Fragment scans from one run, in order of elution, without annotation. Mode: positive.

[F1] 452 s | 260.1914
-----
#1 119.0792,9
#2 144.0474,7
#3 146.0664,11
#4 147.0699,13
#5 159.0698,20
#6 160.0663,9
#7 172.0754,7
#8 173.0886,6
#9 175.0664,100
#10 176.0601,10
#11 186.0670,16
#12 187.0712,7
#13 188.0756,9
#14 246.1270,6
#15 258.1960,6
-----

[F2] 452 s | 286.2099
-----
#1 130.0679,19
#2 146.0615,37
#3 147.0773,18
#4 159.0728,45
#5 168.1349,25
#6 170.0995,16
#7 172.0754,19
#8 174.0627,19
#9 175.0649,62
#10 176.0675,20
#11 177.1797,18
#12 184.0755,17
#13 186.0644,100
#14 187.0716,13
#15 188.0771,58
#16 196.1050,23
#17 240.1438,24
#18 270.1814,16
#19 284.2060,19
#20 284.3350,15
-----

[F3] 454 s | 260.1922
-----
#1 147.0641,11
#2 159.0738,13
#3 162.0577,8
#4 175.0672,100
#5 176.0878,16
#6 186.0583,22
#7 188.0745,24
#8 198.0979,11
#9 199.1060,10
#10 200.1147,7
#11 201.0806,10
#12 258.1592,7
-----

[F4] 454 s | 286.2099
-----
#1 115.0583,24
#2 146.0629,19
#3 147.0691,23
#4 160.0838,22
#5 162.0620,21
#6 170.0740,23
#7 172.0832,16
#8 174.0589,12
#9 175.0664,97
#10 176.0694,20
#11 184.0749,35
#12 186.0590,100
#13 187.0531,21
#14 188.0735,29
#15 198.1000,14
#16 199.0746,19
#17 200.0940,22
#18 202.0943,23
#19 226.1297,15
#20 274.2361,19
-----

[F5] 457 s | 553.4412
-----
#1 112.0829,7
#2 154.0999,6
#3 286.1633,6
#4 299.3591,6
#5 313.1836,100
#6 314.1975,13
#7 315.1928,11
#8 325.1817,6
#9 331.2790,6
#10 482.4895,7
#11 550.6390,7
#12 551.6412,6
-----

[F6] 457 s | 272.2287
-----
#1 131.0721,12
#2 159.0721,38
#3 160.0914,15
#4 162.0571,16
#5 168.0760,13
#6 170.0568,10
#7 172.0776,41
#8 173.0791,14
#9 174.0616,13
#10 175.0609,14
#11 182.9863,10
#12 183.0725,11
#13 184.0770,23
#14 185.0841,22
#15 186.0986,17
#16 187.1397,12
#17 270.1942,100
-----

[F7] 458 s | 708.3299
-----
#1 279.1262,6
#2 299.0308,14
#3 301.0312,5
#4 315.0500,6
#5 317.0369,5
#6 333.0573,9
#7 383.0804,9
#8 384.0925,7
#9 385.0790,10
#10 405.0017,6
#11 415.1084,7
#12 433.1230,7
#13 611.1832,5
#14 651.2031,31
#15 652.1986,10
#16 653.2129,6
#17 667.2371,100
#18 668.2383,48
#19 669.2319,54
#20 670.2396,12
#21 671.2132,9
#22 685.2388,6
-----

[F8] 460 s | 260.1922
-----
#1 130.0671,12
#2 146.0655,29
#3 147.0646,8
#4 154.0683,8
#5 159.0730,14
#6 161.0850,12
#7 162.0654,8
#8 172.0744,11
#9 174.0533,7
#10 175.0668,100
#11 176.0689,21
#12 186.0562,17
#13 188.0771,15
#14 204.1012,6
#15 258.1532,21
-----

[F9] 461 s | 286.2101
-----
#1 146.0655,29
#2 159.0769,14
#3 161.0526,15
#4 162.0654,19
#5 172.0911,23
#6 174.0506,32
#7 175.0664,23
#8 184.0875,19
#9 186.0549,100
#10 187.0526,19
#11 188.0809,17
#12 192.0635,15
#13 198.0995,25
#14 200.0745,19
#15 202.0878,15
#16 203.0917,23
#17 227.1367,13
#18 259.1945,27
#19 269.1816,19
#20 284.3333,13
-----

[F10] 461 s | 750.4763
-----
#1 129.9944,5
#2 258.1591,6
#3 282.9699,6
#4 300.1429,5
#5 442.2980,6
#6 447.1371,6
#7 515.8522,5
#8 523.2036,5
#9 615.4811,6
#10 654.3348,6
#11 655.2939,10
#12 668.2407,7
#13 693.3387,8
#14 694.3435,6
#15 694.7131,5
#16 695.3391,8
#17 709.3787,100
#18 710.3892,34
#19 711.3813,54
#20 712.4001,11
#21 713.3845,6
#22 721.1176,5
-----

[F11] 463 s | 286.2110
-----
#1 86.1063,8
#2 118.0723,8
#3 145.0660,7
#4 146.0619,11
#5 159.0718,12
#6 160.0917,8
#7 161.0529,10
#8 162.0615,11
#9 166.0825,8
#10 172.0830,6
#11 175.0694,50
#12 176.0825,8
#13 184.0747,9
#14 185.1139,8
#15 186.0600,100
#16 187.0720,5
#17 188.0714,16
#18 198.0818,11
#19 200.0694,6
#20 201.0846,8
#21 284.1988,10
#22 284.3337,11
-----

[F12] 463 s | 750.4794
-----
#1 262.0041,3
#2 279.0915,5
#3 383.1947,3
#4 385.2312,3
#5 432.7126,4
#6 488.1776,3
#7 549.1947,5
#8 557.4863,4
#9 560.5758,4
#10 579.3536,3
#11 599.2518,4
#12 615.4896,7
#13 631.4319,3
#14 653.3092,4
#15 693.3444,10
#16 694.3486,4
#17 695.3600,10
#18 706.4395,4
#19 709.3839,100
#20 710.3915,42
#21 711.3833,36
#22 712.4002,7
-----

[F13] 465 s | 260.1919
-----
#1 118.0722,8
#2 146.0634,19
#3 147.0740,7
#4 149.0699,10
#5 158.0657,9
#6 159.0665,11
#7 162.0574,14
#8 163.0488,6
#9 172.0996,6
#10 175.0649,100
#11 176.0724,26
#12 187.0615,9
#13 188.0795,13
#14 189.0778,13
#15 196.0862,6
#16 214.0827,6
#17 226.1293,8
#18 242.2511,9
#19 258.1539,7
-----

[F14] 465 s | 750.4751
-----
#1 192.9127,3
#2 261.1688,5
#3 335.0724,3
#4 401.2707,3
#5 402.2033,3
#6 413.2462,3
#7 441.2801,4
#8 442.3252,5
#9 521.2376,5
#10 632.4348,3
#11 637.3077,4
#12 655.3040,8
#13 667.1871,3
#14 693.3455,20
#15 694.3643,6
#16 696.3611,4
#17 707.5745,3
#18 709.3818,100
#19 710.3871,55
#20 711.3848,36
#21 712.3715,16
#22 713.3804,4
-----

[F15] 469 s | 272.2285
-----
#1 120.0541,31
#2 159.0686,80
#3 172.0870,36
#4 173.0873,39
#5 184.0809,100
#6 185.0787,73
#7 186.1033,33
#8 198.0902,33
#9 244.1192,30
#10 270.1889,86
-----

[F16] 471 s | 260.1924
-----
#1 104.0537,29
#2 105.0574,30
#3 147.0708,35
#4 151.1707,16
#5 159.0690,15
#6 171.1227,17
#7 175.0704,100
#8 177.0770,17
#9 186.0591,23
#10 188.0791,18
#11 189.0747,14
#12 242.1618,21
#13 258.1660,53
-----

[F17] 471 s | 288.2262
-----
#1 93.0667,16
#2 129.0660,17
#3 146.0656,11
#4 147.0688,20
#5 156.0925,14
#6 159.0610,19
#7 162.0574,29
#8 174.0619,16
#9 175.0625,100
#10 176.0691,13
#11 186.0554,75
#12 188.0741,16
#13 189.0773,7
#14 198.0906,15
#15 201.0845,12
#16 202.1029,14
#17 240.1623,13
#18 286.1817,56
#19 286.3147,15
-----

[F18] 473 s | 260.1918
-----
#1 119.0798,11
#2 146.0625,19
#3 147.0755,16
#4 148.0923,12
#5 158.0672,21
#6 159.0663,14
#7 175.0669,100
#8 176.0720,21
#9 186.0651,8
#10 188.0727,39
#11 189.0779,10
#12 198.1015,9
#13 200.0892,7
#14 201.1183,8
#15 212.1399,7
#16 214.1220,20
-----

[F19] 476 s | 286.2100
-----
#1 146.0673,17
#2 159.0758,23
#3 175.0656,100
#4 176.0707,21
#5 184.0822,30
#6 186.0670,38
#7 186.9935,13
#8 187.0612,23
#9 188.0842,28
#10 196.0791,13
#11 198.0925,20
#12 200.1072,17
#13 201.0912,24
#14 202.0867,42
#15 240.1448,17
#16 284.3507,27
-----

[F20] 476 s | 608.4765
-----
#1 158.9660,86
#2 162.0264,72
#3 347.2726,79
#4 389.2233,69
#5 533.3029,100
#6 605.9476,45
-----

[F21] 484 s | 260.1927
-----
#1 106.0728,19
#2 122.0746,12
#3 146.0661,22
#4 158.0663,14
#5 159.0744,29
#6 175.0689,100
#7 176.0697,21
#8 176.1543,12
#9 177.0691,13
#10 186.0609,19
#11 188.0778,19
#12 189.0902,16
#13 258.1553,22
-----

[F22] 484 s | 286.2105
-----
#1 128.0547,20
#2 130.0677,31
#3 147.0733,51
#4 159.0695,21
#5 174.0585,27
#6 175.0674,100
#7 176.0740,21
#8 184.0839,17
#9 185.0884,16
#10 186.0627,100
#11 187.0622,18
#12 188.0764,52
#13 199.0974,45
#14 202.0946,18
#15 211.1001,17
#16 229.1209,17
#17 284.2010,23
-----

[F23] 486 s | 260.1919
-----
#1 111.9419,32
#2 119.0861,30
#3 144.0473,40
#4 147.0648,35
#5 159.0651,39
#6 174.0543,24
#7 175.0713,100
#8 176.0721,77
#9 186.0602,40
#10 189.0844,64
#11 190.8739,38
#12 198.0378,27
#13 258.1555,58
-----

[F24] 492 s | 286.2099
-----
#1 116.0516,20
#2 147.0920,12
#3 154.0684,20
#4 159.0690,12
#5 160.0754,21
#6 168.0845,16
#7 172.0798,29
#8 175.0649,100
#9 186.0576,88
#10 188.0741,33
#11 198.0996,37
#12 201.0712,21
#13 284.3335,15
-----

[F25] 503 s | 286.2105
-----
#1 144.0623,17
#2 159.0675,38
#3 160.0919,22
#4 162.0658,35
#5 170.0907,20
#6 175.0634,79
#7 183.0904,19
#8 184.0797,17
#9 186.0585,100
#10 187.0670,13
#11 188.0658,45
#12 189.0833,34
#13 198.0911,35
#14 200.0848,22
#15 212.1012,19
#16 271.1940,15
#17 284.2160,24
#18 284.3299,17
-----

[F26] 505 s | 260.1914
-----
#1 90.9818,7
#2 133.0501,8
#3 134.0666,9
#4 146.0602,19
#5 147.0739,17
#6 159.0851,8
#7 162.0574,14
#8 163.0570,8
#9 175.0658,100
#10 177.0686,8
#11 186.0773,6
#12 188.0742,10
#13 189.0896,11
#14 190.1077,6
#15 243.1549,8
#16 258.1648,6
-----

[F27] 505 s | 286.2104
-----
#1 117.0632,17
#2 146.0657,19
#3 147.0733,20
#4 159.0691,33
#5 162.0621,24
#6 170.0571,19
#7 172.0746,23
#8 175.0667,89
#9 176.0776,21
#10 186.0583,100
#11 187.0529,37
#12 188.0720,36
#13 189.0808,17
#14 194.9543,25
#15 197.0783,16
#16 198.0997,37
#17 200.0833,18
#18 201.1015,16
#19 202.0849,26
#20 284.1983,20
#21 284.3416,15
-----

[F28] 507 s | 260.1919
-----
#1 130.0670,17
#2 146.0579,18
#3 147.0757,26
#4 159.0730,26
#5 162.0574,24
#6 175.0670,100
#7 176.0725,33
#8 186.0603,46
#9 188.0742,21
#10 200.1233,21
#11 212.1194,15
#12 214.1666,17
#13 230.1537,17
#14 258.1491,20
-----

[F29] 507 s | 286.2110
-----
#1 103.0549,24
#2 146.0718,29
#3 147.0688,55
#4 159.0690,32
#5 173.0878,23
#6 174.0556,54
#7 175.0654,93
#8 176.0691,20
#9 183.0728,19
#10 186.0631,100
#11 187.0615,46
#12 192.0637,31
#13 200.0783,22
#14 201.0803,32
#15 202.0974,28
#16 242.1618,33
#17 245.2765,31
#18 270.1762,23
#19 284.1617,26
-----

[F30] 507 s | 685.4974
-----
#1 226.9640,83
#2 257.9341,100
#3 619.8506,83
#4 683.5276,87
-----

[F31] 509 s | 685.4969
-----
#1 177.1707,48
#2 207.9720,50
#3 226.9645,48
#4 242.9267,55
#5 267.3137,83
#6 283.2604,62
#7 362.9565,62
#8 384.1442,79
#9 402.2298,45
#10 439.2081,50
#11 485.2393,45
#12 497.3045,52
#13 633.9760,48
#14 666.7606,100
-----

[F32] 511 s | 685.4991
-----
#1 158.9649,83
#2 394.8875,53
#3 401.9999,55
#4 440.2241,68
#5 441.2278,65
#6 487.3058,53
#7 495.2591,43
#8 496.2676,97
#9 497.2682,100
#10 537.7392,75
#11 552.3298,85
#12 553.3414,65
#13 609.3965,88
#14 610.3621,48
-----

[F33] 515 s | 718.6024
-----
#1 109.1072,11
#2 121.1115,8
#3 135.1168,8
#4 149.1480,9
#5 172.1835,8
#6 207.1821,8
#7 239.2476,17
#8 243.9410,8
#9 265.2578,29
#10 282.2849,28
#11 311.2657,8
#12 313.2811,6
#13 314.2756,12
#14 318.8574,11
#15 322.3155,10
#16 339.2984,7
#17 340.2853,10
#18 373.2164,7
#19 577.5267,100
#20 578.5201,17
#21 579.5454,8
#22 660.4387,11
-----

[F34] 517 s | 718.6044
-----
#1 123.1188,5
#2 127.1184,7
#3 177.1281,12
#4 226.9547,6
#5 239.2395,5
#6 240.2417,6
#7 265.2540,12
#8 266.2619,7
#9 282.2942,8
#10 308.2926,7
#11 313.2818,7
#12 314.2981,11
#13 321.2862,6
#14 339.2976,10
#15 500.1368,8
#16 577.5185,100
#17 578.5201,26
#18 579.5916,7
-----

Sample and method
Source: Pseudomonas aeruginosa
Instrument: microTOF LC
Genotype: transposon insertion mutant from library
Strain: PA14
Extract: ethyl acetate/methanol
Title: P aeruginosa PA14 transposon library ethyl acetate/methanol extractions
